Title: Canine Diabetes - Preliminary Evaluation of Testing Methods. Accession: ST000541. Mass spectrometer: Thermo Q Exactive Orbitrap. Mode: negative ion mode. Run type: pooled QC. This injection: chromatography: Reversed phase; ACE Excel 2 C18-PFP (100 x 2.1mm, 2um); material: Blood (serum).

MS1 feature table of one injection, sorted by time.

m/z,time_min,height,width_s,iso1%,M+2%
786.6164,0.65,4.2e4,1,-,-
630.1083,0.65,4.0e4,2,-,-
888.0973,0.65,3.8e4,1,-,-
768.5952,0.65,3.7e4,1,-,-
714.0681,0.65,3.6e4,2,-,-
627.0162,0.65,3.4e4,1,-,-
596.0808,0.65,2.1e5,2,-,-
577.0166,0.65,1.3e5,2,-,-
612.0537,0.65,1.2e5,2,-,-
407.0927,0.65,1.2e5,2,-,-
629.0280,0.65,1.1e5,2,-,-
681.0422,0.65,8.7e4,2,-,-
768.0936,0.65,8.3e4,2,-,-
699.1028,0.65,7.8e4,2,-,-
611.0437,0.65,7.0e4,2,-,-
559.0288,0.65,6.8e4,2,-,-
507.0109,0.65,6.8e4,2,-,-
438.0245,0.65,6.6e4,2,-,-
542.0518,0.65,6.0e4,3,-,-
628.0273,0.65,6.0e4,2,-,-
648.5961,0.65,5.5e4,1,-,-
788.1612,0.65,4.7e4,1,-,-
592.9900,0.65,4.5e4,1,-,-
794.1018,0.65,4.2e4,1,-,-
197.0218,0.65,4.0e4,4,-,-
483.0265,0.65,3.7e4,3,-,-
540.9766,0.65,3.7e4,2,-,-
488.0210,0.65,3.7e4,2,-,-
593.0559,0.65,3.6e4,2,-,-
679.0331,0.65,3.5e4,2,-,-
733.5996,0.65,3.4e4,1,-,-
941.1171,0.65,3.4e4,1,-,-
697.0176,0.65,3.3e4,2,-,-
508.0276,0.65,1.8e5,2,-,-
665.0689,0.65,1.7e5,2,-,-
560.0402,0.65,1.7e5,2,-,-
648.0947,0.65,1.6e5,2,-,-
456.0151,0.65,1.5e5,2,-,-
769.0957,0.65,1.0e5,2,-,-
472.9895,0.65,1.0e5,2,-,-
